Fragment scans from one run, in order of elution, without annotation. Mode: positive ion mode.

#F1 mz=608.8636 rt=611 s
1) m/z 109.0625 intensidad 110
2) m/z 135.0033 intensidad 110
3) m/z 153.0559 intensidad 118
4) m/z 158.9677 intensidad 118
5) m/z 197.9867 intensidad 110
6) m/z 198.9792 intensidad 146
7) m/z 200.9529 intensidad 999
8) m/z 201.9536 intensidad 163
9) m/z 202.9515 intensidad 133
10) m/z 226.9531 intensidad 304
11) m/z 227.9682 intensidad 161
12) m/z 268.9517 intensidad 173
13) m/z 270.9858 intensidad 120
14) m/z 292.9575 intensidad 133
15) m/z 310.9347 intensidad 115
16) m/z 336.9255 intensidad 115
17) m/z 379.1524 intensidad 115
18) m/z 401.3553 intensidad 138
19) m/z 411.2394 intensidad 128
20) m/z 502.4974 intensidad 148
21) m/z 605.4183 intensidad 238
22) m/z 606.6725 intensidad 138

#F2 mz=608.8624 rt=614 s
1) m/z 129.9922 intensidad 130
2) m/z 135.0043 intensidad 299
3) m/z 200.9509 intensidad 999
4) m/z 201.9567 intensidad 139
5) m/z 226.9490 intensidad 313
6) m/z 227.9560 intensidad 134
7) m/z 239.0738 intensidad 141
8) m/z 243.9449 intensidad 130
9) m/z 249.1006 intensidad 120
10) m/z 249.1540 intensidad 125
11) m/z 265.9636 intensidad 200
12) m/z 268.9653 intensidad 127
13) m/z 271.1631 intensidad 144
14) m/z 294.9472 intensidad 132
15) m/z 309.1724 intensidad 151
16) m/z 336.9315 intensidad 243
17) m/z 337.9457 intensidad 113
18) m/z 405.9173 intensidad 122
19) m/z 407.1211 intensidad 118
20) m/z 573.9380 intensidad 115
21) m/z 592.3487 intensidad 146
22) m/z 605.4233 intensidad 139

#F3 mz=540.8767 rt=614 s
1) m/z 90.9775 intensidad 106
2) m/z 158.9610 intensidad 233
3) m/z 197.9679 intensidad 120
4) m/z 199.1316 intensidad 122
5) m/z 200.9502 intensidad 999
6) m/z 208.9413 intensidad 98
7) m/z 213.0084 intensidad 103
8) m/z 226.9566 intensidad 98
9) m/z 227.9590 intensidad 106
10) m/z 265.9580 intensidad 110
11) m/z 270.9698 intensidad 139
12) m/z 273.0771 intensidad 135
13) m/z 280.8636 intensidad 130
14) m/z 329.2379 intensidad 122
15) m/z 330.8939 intensidad 144
16) m/z 331.1148 intensidad 106
17) m/z 349.1939 intensidad 135
18) m/z 412.2368 intensidad 113
19) m/z 506.2691 intensidad 139
20) m/z 534.2516 intensidad 173
21) m/z 538.2518 intensidad 170
22) m/z 539.2728 intensidad 106

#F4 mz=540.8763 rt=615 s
1) m/z 99.0419 intensidad 121
2) m/z 129.9925 intensidad 179
3) m/z 132.9865 intensidad 150
4) m/z 134.9984 intensidad 232
5) m/z 158.9660 intensidad 424
6) m/z 184.8910 intensidad 116
7) m/z 197.9754 intensidad 124
8) m/z 200.9542 intensidad 999
9) m/z 226.9494 intensidad 179
10) m/z 243.9299 intensidad 132
11) m/z 271.3113 intensidad 108
12) m/z 282.2735 intensidad 132
13) m/z 288.1281 intensidad 134
14) m/z 295.1154 intensidad 92
15) m/z 332.8597 intensidad 97
16) m/z 363.1472 intensidad 95
17) m/z 378.9171 intensidad 137
18) m/z 401.9784 intensidad 148
19) m/z 437.2046 intensidad 97
20) m/z 471.3228 intensidad 150
21) m/z 538.3363 intensidad 111
22) m/z 539.2713 intensidad 163

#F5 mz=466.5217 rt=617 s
1) m/z 129.9912 intensidad 363
2) m/z 135.0024 intensidad 451
3) m/z 158.9628 intensidad 999
4) m/z 171.0597 intensidad 387
5) m/z 223.0869 intensidad 346
6) m/z 226.9829 intensidad 306
7) m/z 242.2872 intensidad 282
8) m/z 257.1006 intensidad 298
9) m/z 287.1583 intensidad 507
10) m/z 334.9243 intensidad 338
11) m/z 338.1554 intensidad 419
12) m/z 363.7609 intensidad 516
13) m/z 392.2100 intensidad 274
14) m/z 401.2677 intensidad 266
15) m/z 430.2285 intensidad 435
16) m/z 447.3153 intensidad 387
17) m/z 451.2891 intensidad 185
18) m/z 451.5512 intensidad 234
19) m/z 462.6564 intensidad 234
20) m/z 464.2287 intensidad 354
21) m/z 464.3102 intensidad 306
22) m/z 464.5247 intensidad 403

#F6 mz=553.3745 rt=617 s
1) m/z 129.9851 intensidad 174
2) m/z 158.9594 intensidad 367
3) m/z 200.9577 intensidad 149
4) m/z 206.9059 intensidad 145
5) m/z 226.8810 intensidad 171
6) m/z 226.9531 intensidad 341
7) m/z 230.9277 intensidad 367
8) m/z 249.1597 intensidad 168
9) m/z 256.2589 intensidad 177
10) m/z 265.1467 intensidad 187
11) m/z 298.9180 intensidad 266
12) m/z 299.1968 intensidad 183
13) m/z 313.1805 intensidad 999
14) m/z 314.1802 intensidad 285
15) m/z 346.9660 intensidad 152
16) m/z 363.1576 intensidad 155
17) m/z 394.7444 intensidad 171
18) m/z 441.3207 intensidad 168
19) m/z 471.3611 intensidad 168
20) m/z 499.4152 intensidad 225
21) m/z 550.6257 intensidad 168
22) m/z 551.6441 intensidad 266

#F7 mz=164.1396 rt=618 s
1) m/z 92.0484 intensidad 53
2) m/z 93.0747 intensidad 65
3) m/z 98.8764 intensidad 44
4) m/z 101.1173 intensidad 53
5) m/z 106.0922 intensidad 55
6) m/z 107.0702 intensidad 46
7) m/z 118.0616 intensidad 57
8) m/z 120.0812 intensidad 176
9) m/z 121.0860 intensidad 130
10) m/z 122.0976 intensidad 50
11) m/z 131.0759 intensidad 65
12) m/z 133.0680 intensidad 48
13) m/z 134.0970 intensidad 473
14) m/z 134.9433 intensidad 66
15) m/z 135.1044 intensidad 999
16) m/z 136.0622 intensidad 45
17) m/z 136.1089 intensidad 196
18) m/z 147.0879 intensidad 68
19) m/z 148.1154 intensidad 122
20) m/z 149.1194 intensidad 250
21) m/z 150.1227 intensidad 62

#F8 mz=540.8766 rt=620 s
1) m/z 128.9539 intensidad 145
2) m/z 129.9888 intensidad 142
3) m/z 135.0008 intensidad 306
4) m/z 197.9870 intensidad 151
5) m/z 200.9537 intensidad 999
6) m/z 205.9220 intensidad 229
7) m/z 221.1468 intensidad 129
8) m/z 226.9504 intensidad 387
9) m/z 231.0937 intensidad 151
10) m/z 242.9409 intensidad 148
11) m/z 255.2496 intensidad 184
12) m/z 268.9546 intensidad 122
13) m/z 295.1139 intensidad 119
14) m/z 323.1413 intensidad 129
15) m/z 336.9246 intensidad 293
16) m/z 347.1990 intensidad 171
17) m/z 381.2124 intensidad 164
18) m/z 407.2812 intensidad 129
19) m/z 501.4579 intensidad 139
20) m/z 538.2427 intensidad 119
21) m/z 538.6016 intensidad 293
22) m/z 539.3190 intensidad 200

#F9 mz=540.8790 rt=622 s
1) m/z 131.9974 intensidad 159
2) m/z 135.0051 intensidad 101
3) m/z 136.0036 intensidad 86
4) m/z 158.9642 intensidad 149
5) m/z 200.9537 intensidad 999
6) m/z 201.9511 intensidad 219
7) m/z 226.9533 intensidad 199
8) m/z 227.9544 intensidad 137
9) m/z 230.9327 intensidad 110
10) m/z 265.9772 intensidad 130
11) m/z 282.2745 intensidad 86
12) m/z 310.9229 intensidad 161
13) m/z 315.0634 intensidad 127
14) m/z 377.8731 intensidad 94
15) m/z 393.1548 intensidad 84
16) m/z 413.3592 intensidad 98
17) m/z 422.4724 intensidad 110
18) m/z 502.3704 intensidad 127
19) m/z 504.8446 intensidad 98
20) m/z 508.7738 intensidad 130
21) m/z 538.3289 intensidad 94
22) m/z 539.3696 intensidad 163

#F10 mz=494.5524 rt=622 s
1) m/z 158.9701 intensidad 457
2) m/z 161.0254 intensidad 325
3) m/z 190.8737 intensidad 279
4) m/z 226.9456 intensidad 271
5) m/z 230.9327 intensidad 310
6) m/z 242.2769 intensidad 349
7) m/z 243.1140 intensidad 302
8) m/z 249.1492 intensidad 403
9) m/z 265.9595 intensidad 488
10) m/z 268.2950 intensidad 310
11) m/z 270.3199 intensidad 511
12) m/z 271.9059 intensidad 325
13) m/z 275.0522 intensidad 364
14) m/z 318.7906 intensidad 457
15) m/z 325.8039 intensidad 426
16) m/z 337.1884 intensidad 488
17) m/z 357.1560 intensidad 364
18) m/z 374.3339 intensidad 395
19) m/z 391.2118 intensidad 318
20) m/z 393.2889 intensidad 356
21) m/z 425.8374 intensidad 318
22) m/z 492.5415 intensidad 999

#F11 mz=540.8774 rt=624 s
1) m/z 129.9955 intensidad 103
2) m/z 130.9913 intensidad 103
3) m/z 135.0054 intensidad 95
4) m/z 159.9693 intensidad 127
5) m/z 164.1419 intensidad 101
6) m/z 199.0350 intensidad 133
7) m/z 200.9527 intensidad 999
8) m/z 201.0137 intensidad 123
9) m/z 202.9534 intensidad 137
10) m/z 213.0625 intensidad 97
11) m/z 226.9572 intensidad 163
12) m/z 237.1104 intensidad 117
13) m/z 238.1105 intensidad 95
14) m/z 241.1481 intensidad 107
15) m/z 243.9438 intensidad 111
16) m/z 266.9575 intensidad 117
17) m/z 270.9777 intensidad 151
18) m/z 293.1750 intensidad 95
19) m/z 311.2852 intensidad 113
20) m/z 319.1823 intensidad 119
21) m/z 419.2032 intensidad 97
22) m/z 420.8796 intensidad 111

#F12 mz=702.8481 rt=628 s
1) m/z 107.9678 intensidad 48
2) m/z 158.9662 intensidad 72
3) m/z 197.0776 intensidad 46
4) m/z 200.9604 intensidad 51
5) m/z 226.9534 intensidad 999
6) m/z 227.9522 intensidad 120
7) m/z 294.9375 intensidad 69
8) m/z 326.0711 intensidad 54
9) m/z 341.2069 intensidad 40
10) m/z 362.8503 intensidad 47
11) m/z 362.9270 intensidad 205
12) m/z 382.2939 intensidad 50
13) m/z 404.9355 intensidad 47
14) m/z 430.9094 intensidad 145
15) m/z 430.9882 intensidad 41
16) m/z 431.8356 intensidad 41
17) m/z 473.4371 intensidad 47
18) m/z 601.5055 intensidad 55
19) m/z 644.5323 intensidad 47
20) m/z 659.5182 intensidad 42
21) m/z 699.4489 intensidad 45

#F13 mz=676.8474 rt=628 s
1) m/z 158.9633 intensidad 287
2) m/z 200.9568 intensidad 222
3) m/z 226.9559 intensidad 365
4) m/z 265.9716 intensidad 128
5) m/z 270.9720 intensidad 151
6) m/z 284.9132 intensidad 162
7) m/z 295.9490 intensidad 125
8) m/z 306.8998 intensidad 177
9) m/z 336.9276 intensidad 999
10) m/z 369.9090 intensidad 156
11) m/z 401.9384 intensidad 303
12) m/z 403.9150 intensidad 130
13) m/z 404.9127 intensidad 577
14) m/z 405.9133 intensidad 243
15) m/z 472.9071 intensidad 300
16) m/z 540.8820 intensidad 224
17) m/z 541.7998 intensidad 136
18) m/z 542.9307 intensidad 146
19) m/z 566.8807 intensidad 143
20) m/z 588.0419 intensidad 130
21) m/z 674.5034 intensidad 143
22) m/z 674.6144 intensidad 172

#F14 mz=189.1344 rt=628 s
1) m/z 100.9612 intensidad 80
2) m/z 116.9742 intensidad 166
3) m/z 118.9715 intensidad 122
4) m/z 127.0536 intensidad 172
5) m/z 128.9698 intensidad 183
6) m/z 132.0825 intensidad 69
7) m/z 134.0975 intensidad 999
8) m/z 135.1024 intensidad 166
9) m/z 142.0510 intensidad 147
10) m/z 144.0767 intensidad 105
11) m/z 147.1023 intensidad 133
12) m/z 148.1179 intensidad 147
13) m/z 149.1208 intensidad 518
14) m/z 150.1228 intensidad 138
15) m/z 159.1037 intensidad 138
16) m/z 160.1129 intensidad 180
17) m/z 161.1094 intensidad 105
18) m/z 172.1181 intensidad 160
19) m/z 173.1149 intensidad 169
20) m/z 174.1291 intensidad 169
21) m/z 175.1343 intensidad 155
22) m/z 181.1580 intensidad 69

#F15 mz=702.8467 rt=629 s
1) m/z 158.9646 intensidad 160
2) m/z 226.9523 intensidad 999
3) m/z 227.9568 intensidad 94
4) m/z 242.9189 intensidad 61
5) m/z 243.9466 intensidad 46
6) m/z 267.0808 intensidad 49
7) m/z 294.9423 intensidad 152
8) m/z 325.0720 intensidad 80
9) m/z 362.9303 intensidad 253
10) m/z 363.2817 intensidad 51
11) m/z 363.9290 intensidad 55
12) m/z 371.2259 intensidad 57
13) m/z 381.3051 intensidad 47
14) m/z 390.9840 intensidad 48
15) m/z 430.9047 intensidad 104
16) m/z 474.9223 intensidad 53
17) m/z 495.1089 intensidad 49
18) m/z 498.8943 intensidad 46
19) m/z 572.8652 intensidad 66
20) m/z 681.9467 intensidad 49
21) m/z 699.5943 intensidad 58
22) m/z 699.7944 intensidad 54

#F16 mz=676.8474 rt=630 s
1) m/z 129.9840 intensidad 161
2) m/z 132.9895 intensidad 187
3) m/z 158.9689 intensidad 300
4) m/z 194.0851 intensidad 161
5) m/z 200.9535 intensidad 327
6) m/z 226.9471 intensidad 241
7) m/z 265.9534 intensidad 181
8) m/z 268.9673 intensidad 166
9) m/z 336.9298 intensidad 717
10) m/z 337.0244 intensidad 178
11) m/z 339.1578 intensidad 193
12) m/z 382.2889 intensidad 158
13) m/z 401.9427 intensidad 274
14) m/z 402.9517 intensidad 158
15) m/z 404.9135 intensidad 999
16) m/z 407.2806 intensidad 172
17) m/z 430.9149 intensidad 161
18) m/z 456.8218 intensidad 166
19) m/z 472.9023 intensidad 452
20) m/z 474.9223 intensidad 158
21) m/z 512.8677 intensidad 190
22) m/z 648.6448 intensidad 170

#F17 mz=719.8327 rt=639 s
1) m/z 158.9652 intensidad 360
2) m/z 197.9745 intensidad 127
3) m/z 200.9496 intensidad 120
4) m/z 226.9522 intensidad 999
5) m/z 227.0028 intensidad 141
6) m/z 242.9296 intensidad 144
7) m/z 243.9435 intensidad 141
8) m/z 281.1153 intensidad 127
9) m/z 337.9854 intensidad 167
10) m/z 362.9297 intensidad 257
11) m/z 376.1765 intensidad 130
12) m/z 379.9222 intensidad 271
13) m/z 395.1974 intensidad 155
14) m/z 401.2856 intensidad 132
15) m/z 404.9137 intensidad 160
16) m/z 446.9302 intensidad 132
17) m/z 461.9053 intensidad 125
18) m/z 472.8939 intensidad 259
19) m/z 486.4403 intensidad 132
20) m/z 494.5723 intensidad 193
21) m/z 607.8598 intensidad 134
22) m/z 717.5966 intensidad 130

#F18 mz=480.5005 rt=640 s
1) m/z 104.1105 intensidad 838
2) m/z 111.1167 intensidad 838
3) m/z 158.9611 intensidad 693
4) m/z 160.9723 intensidad 564
5) m/z 228.2368 intensidad 564
6) m/z 229.1096 intensidad 742
7) m/z 242.2830 intensidad 435
8) m/z 253.1102 intensidad 871
9) m/z 256.2701 intensidad 806
10) m/z 269.1072 intensidad 645
11) m/z 270.3165 intensidad 645
12) m/z 275.1577 intensidad 806
13) m/z 277.1089 intensidad 999
14) m/z 284.2997 intensidad 951
15) m/z 293.1333 intensidad 709
16) m/z 343.1269 intensidad 677
17) m/z 371.1638 intensidad 806
18) m/z 380.2016 intensidad 548
19) m/z 398.2694 intensidad 935
20) m/z 474.8304 intensidad 387
21) m/z 478.3104 intensidad 677
22) m/z 478.5367 intensidad 806

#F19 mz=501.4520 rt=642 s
1) m/z 132.9859 intensidad 127
2) m/z 136.1139 intensidad 182
3) m/z 158.9654 intensidad 999
4) m/z 159.9696 intensidad 365
5) m/z 159.9955 intensidad 139
6) m/z 160.9687 intensidad 145
7) m/z 161.0142 intensidad 145
8) m/z 181.0812 intensidad 170
9) m/z 184.8878 intensidad 136
10) m/z 226.9517 intensidad 383
11) m/z 227.0109 intensidad 121
12) m/z 227.9594 intensidad 114
13) m/z 229.0781 intensidad 164
14) m/z 230.9348 intensidad 155
15) m/z 231.9369 intensidad 118
16) m/z 271.1376 intensidad 127
17) m/z 295.0644 intensidad 198
18) m/z 325.1534 intensidad 192
19) m/z 347.2196 intensidad 158
20) m/z 441.2850 intensidad 136
21) m/z 467.8095 intensidad 201
22) m/z 480.8077 intensidad 167

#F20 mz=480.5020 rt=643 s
1) m/z 182.0887 intensidad 709
2) m/z 200.9463 intensidad 941
3) m/z 218.9270 intensidad 478
4) m/z 226.9527 intensidad 695
5) m/z 229.2461 intensidad 999
6) m/z 242.2734 intensidad 695
7) m/z 256.2619 intensidad 536
8) m/z 265.1757 intensidad 681
9) m/z 267.1270 intensidad 579
10) m/z 281.1665 intensidad 724
11) m/z 293.1448 intensidad 738
12) m/z 310.8644 intensidad 738
13) m/z 343.1432 intensidad 521
14) m/z 349.2902 intensidad 478
15) m/z 353.1617 intensidad 463
16) m/z 364.2429 intensidad 796
17) m/z 377.2171 intensidad 536
18) m/z 378.2499 intensidad 796
19) m/z 441.2953 intensidad 478
20) m/z 443.2792 intensidad 883
21) m/z 478.2732 intensidad 883
22) m/z 478.5736 intensidad 507

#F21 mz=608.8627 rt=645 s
1) m/z 145.1006 intensidad 107
2) m/z 200.9511 intensidad 819
3) m/z 201.9487 intensidad 114
4) m/z 201.9741 intensidad 127
5) m/z 226.9539 intensidad 272
6) m/z 249.1528 intensidad 143
7) m/z 265.9561 intensidad 198
8) m/z 270.9748 intensidad 188
9) m/z 311.9385 intensidad 109
10) m/z 329.1756 intensidad 111
11) m/z 333.9481 intensidad 109
12) m/z 336.9265 intensidad 999
13) m/z 337.9350 intensidad 195
14) m/z 352.8881 intensidad 104
15) m/z 355.1573 intensidad 107
16) m/z 361.1684 intensidad 143
17) m/z 362.9211 intensidad 134
18) m/z 404.9174 intensidad 357
19) m/z 430.9167 intensidad 111
20) m/z 505.1588 intensidad 120
21) m/z 515.8922 intensidad 118
22) m/z 545.3622 intensidad 145

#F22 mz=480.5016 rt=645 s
1) m/z 142.8702 intensidad 731
2) m/z 158.9565 intensidad 549
3) m/z 226.9532 intensidad 675
4) m/z 242.2771 intensidad 619
5) m/z 249.1403 intensidad 971
6) m/z 251.0980 intensidad 999
7) m/z 256.2638 intensidad 844
8) m/z 260.9886 intensidad 718
9) m/z 340.3649 intensidad 436
10) m/z 345.2324 intensidad 478
11) m/z 361.0020 intensidad 422
12) m/z 361.2554 intensidad 633
13) m/z 365.1924 intensidad 788
14) m/z 393.2187 intensidad 549
15) m/z 413.2670 intensidad 549
16) m/z 413.3439 intensidad 563
17) m/z 415.2397 intensidad 802
18) m/z 422.2933 intensidad 718
19) m/z 447.2848 intensidad 858
20) m/z 461.0215 intensidad 521
21) m/z 477.7938 intensidad 506
22) m/z 478.2376 intensidad 549

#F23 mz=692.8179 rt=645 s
1) m/z 158.9640 intensidad 402
2) m/z 200.9476 intensidad 219
3) m/z 213.1408 intensidad 137
4) m/z 216.9269 intensidad 317
5) m/z 218.9200 intensidad 235
6) m/z 226.9510 intensidad 999
7) m/z 227.9615 intensidad 137
8) m/z 268.9413 intensidad 140
9) m/z 282.8940 intensidad 132
10) m/z 284.9111 intensidad 196
11) m/z 294.9398 intensidad 225
12) m/z 305.1359 intensidad 135
13) m/z 336.9196 intensidad 254
14) m/z 336.9479 intensidad 132
15) m/z 348.2007 intensidad 130
16) m/z 352.8990 intensidad 296
17) m/z 353.9319 intensidad 156
18) m/z 362.9284 intensidad 132
19) m/z 364.9453 intensidad 140
20) m/z 404.9133 intensidad 198
21) m/z 557.7338 intensidad 143
22) m/z 690.4861 intensidad 201

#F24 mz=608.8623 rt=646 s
1) m/z 158.9651 intensidad 215
2) m/z 200.9525 intensidad 999
3) m/z 216.9262 intensidad 91
4) m/z 226.9524 intensidad 334
5) m/z 265.9662 intensidad 164
6) m/z 294.9363 intensidad 119
7) m/z 336.9251 intensidad 535
8) m/z 337.9288 intensidad 103
9) m/z 338.9607 intensidad 91
10) m/z 355.2179 intensidad 117
11) m/z 362.9184 intensidad 89
12) m/z 384.8701 intensidad 110
13) m/z 404.9144 intensidad 149
14) m/z 430.9086 intensidad 98
15) m/z 447.8980 intensidad 107
16) m/z 456.3805 intensidad 100
17) m/z 473.9177 intensidad 100
18) m/z 479.0003 intensidad 89
19) m/z 494.5699 intensidad 89
20) m/z 534.8383 intensidad 96
21) m/z 544.8659 intensidad 110
22) m/z 606.9009 intensidad 123

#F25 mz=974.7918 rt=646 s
1) m/z 226.9527 intensidad 472
2) m/z 227.0217 intensidad 161
3) m/z 265.9661 intensidad 166
4) m/z 294.9393 intensidad 142
5) m/z 310.9170 intensidad 147
6) m/z 336.9265 intensidad 279
7) m/z 352.8886 intensidad 142
8) m/z 362.9259 intensidad 202
9) m/z 403.2951 intensidad 158
10) m/z 430.9155 intensidad 999
11) m/z 431.9070 intensidad 153
12) m/z 494.5677 intensidad 207
13) m/z 498.8998 intensidad 358
14) m/z 566.8898 intensidad 412
15) m/z 566.9343 intensidad 164
16) m/z 618.7593 intensidad 374
17) m/z 634.8824 intensidad 347
18) m/z 636.9152 intensidad 183
19) m/z 655.8433 intensidad 158
20) m/z 702.8661 intensidad 197
21) m/z 706.8260 intensidad 197
22) m/z 838.8400 intensidad 314

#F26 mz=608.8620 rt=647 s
1) m/z 135.0064 intensidad 107
2) m/z 158.9677 intensidad 118
3) m/z 179.0722 intensidad 134
4) m/z 200.9542 intensidad 999
5) m/z 201.9594 intensidad 132
6) m/z 226.9536 intensidad 168
7) m/z 230.9311 intensidad 123
8) m/z 241.0405 intensidad 132
9) m/z 249.1661 intensidad 107
10) m/z 250.1661 intensidad 150
11) m/z 265.9836 intensidad 110
12) m/z 270.9829 intensidad 114
13) m/z 273.1392 intensidad 114
14) m/z 321.1987 intensidad 121
15) m/z 326.9056 intensidad 116
16) m/z 336.9373 intensidad 172
17) m/z 379.9203 intensidad 121
18) m/z 390.1476 intensidad 130
19) m/z 430.9044 intensidad 110
20) m/z 541.8466 intensidad 127
21) m/z 605.4122 intensidad 118
22) m/z 606.4017 intensidad 123

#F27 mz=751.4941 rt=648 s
1) m/z 158.9674 intensidad 155
2) m/z 161.9746 intensidad 166
3) m/z 163.0732 intensidad 146
4) m/z 164.9209 intensidad 146
5) m/z 221.1168 intensidad 456
6) m/z 226.9524 intensidad 480
7) m/z 245.1157 intensidad 999
8) m/z 274.8852 intensidad 158
9) m/z 299.1625 intensidad 146
10) m/z 303.1792 intensidad 187
11) m/z 336.9202 intensidad 198
12) m/z 349.1994 intensidad 347
13) m/z 362.9227 intensidad 198
14) m/z 384.1993 intensidad 161
15) m/z 384.9252 intensidad 158
16) m/z 403.2833 intensidad 477
17) m/z 405.2964 intensidad 181
18) m/z 494.5598 intensidad 149
19) m/z 498.9040 intensidad 207
20) m/z 670.8055 intensidad 184
21) m/z 709.3800 intensidad 169
22) m/z 710.4029 intensidad 241

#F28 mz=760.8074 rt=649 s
1) m/z 135.0076 intensidad 196
2) m/z 158.9650 intensidad 273
3) m/z 197.9778 intensidad 222
4) m/z 200.9494 intensidad 270
5) m/z 216.9342 intensidad 331
6) m/z 226.9517 intensidad 999
7) m/z 286.9148 intensidad 183
8) m/z 295.1683 intensidad 196
9) m/z 322.9872 intensidad 196
10) m/z 336.9265 intensidad 202
11) m/z 352.8927 intensidad 280
12) m/z 362.9277 intensidad 360
13) m/z 404.9131 intensidad 363
14) m/z 422.8962 intensidad 202
15) m/z 430.9133 intensidad 186
16) m/z 488.8798 intensidad 273
17) m/z 494.5660 intensidad 321
18) m/z 495.5919 intensidad 235
19) m/z 544.8882 intensidad 190
20) m/z 620.5219 intensidad 190
21) m/z 676.8802 intensidad 186
22) m/z 692.9045 intensidad 190

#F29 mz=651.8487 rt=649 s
1) m/z 128.9515 intensidad 175
2) m/z 129.9864 intensidad 153
3) m/z 158.9647 intensidad 175
4) m/z 174.9333 intensidad 147
5) m/z 174.9543 intensidad 141
6) m/z 175.9534 intensidad 184
7) m/z 200.9480 intensidad 408
8) m/z 226.9525 intensidad 999
9) m/z 242.9385 intensidad 193
10) m/z 243.9414 intensidad 331
11) m/z 270.9850 intensidad 172
12) m/z 291.8984 intensidad 162
13) m/z 324.2115 intensidad 181
14) m/z 336.9209 intensidad 169
15) m/z 356.9710 intensidad 172
16) m/z 362.9275 intensidad 273
17) m/z 376.9382 intensidad 147
18) m/z 404.9226 intensidad 165
19) m/z 535.3511 intensidad 141
20) m/z 557.8182 intensidad 162
21) m/z 602.4221 intensidad 150
22) m/z 649.4492 intensidad 205

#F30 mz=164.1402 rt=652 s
1) m/z 91.0543 intensidad 49
2) m/z 94.0641 intensidad 60
3) m/z 105.0614 intensidad 56
4) m/z 105.0757 intensidad 71
5) m/z 107.0721 intensidad 100
6) m/z 115.0513 intensidad 60
7) m/z 118.0680 intensidad 51
8) m/z 120.0806 intensidad 223
9) m/z 121.0889 intensidad 87
10) m/z 122.0981 intensidad 77
11) m/z 130.0705 intensidad 56
12) m/z 133.0931 intensidad 55
13) m/z 134.0591 intensidad 48
14) m/z 134.0972 intensidad 857
15) m/z 135.1055 intensidad 999
16) m/z 136.1115 intensidad 244
17) m/z 146.0806 intensidad 94
18) m/z 146.0970 intensidad 51
19) m/z 147.8951 intensidad 52
20) m/z 148.1110 intensidad 212
21) m/z 149.1203 intensidad 114
22) m/z 150.1263 intensidad 78

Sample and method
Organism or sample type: Acropora yongei
MS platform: maXis
Study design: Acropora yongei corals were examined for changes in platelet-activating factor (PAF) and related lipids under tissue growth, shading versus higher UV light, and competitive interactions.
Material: coral tissue extract
Method: C18 UPLC, positive ESI, maXis Q-TOF
Extract: 70% methanol
Project: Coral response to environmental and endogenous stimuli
